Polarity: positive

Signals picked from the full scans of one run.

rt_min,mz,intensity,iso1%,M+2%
15.03,622.252,1.2e4,-,-
15.03,599.424,9.4e2,49,-
15.03,671.270,8.8e2,40,14
15.03,1257.526,4.4e2,69,-
15.03,645.402,3.8e2,41,17
15.03,685.253,2.5e2,-,-
15.03,513.353,2.5e2,-,-
15.03,725.460,2.2e2,53,-
15.03,879.553,1.9e2,67,30
15.03,541.386,1.9e2,-,-
15.03,719.258,1.7e2,44,-
15.04,621.219,1.3e4,-,-
15.04,991.556,1.5e3,58,21
15.04,501.352,1.3e3,37,13
15.04,743.471,1.0e3,47,-
15.04,987.604,5.2e2,-,-
15.04,529.385,4.6e2,42,-
15.04,624.773,3.6e2,55,27
15.04,1007.532,3.5e2,54,31
15.04,689.280,3.2e2,38,-
15.04,1399.758,2.7e2,93,45
15.04,715.401,1.9e2,44,-
15.04,789.473,1.8e2,-,-
15.04,989.553,1.7e2,-,-
15.04,628.474,1.6e2,-,-
15.04,409.196,1.6e2,-,-
15.04,801.470,3.3e3,-,-
15.04,824.548,6.4e2,53,21
15.04,818.453,4.0e2,-,-
15.04,811.530,3.2e2,-,-
15.04,639.277,2.5e2,39,29
15.04,626.278,1.6e2,59,-
15.05,798.514,4.8e2,-,-
15.05,761.482,4.6e2,52,16
15.05,663.411,2.7e2,45,-
15.05,804.486,1.9e2,-,-
15.06,626.286,1.7e2,57,-
15.06,701.263,1.6e2,-,-
15.07,819.454,2.2e2,-,-
15.08,796.517,2.6e3,48,-
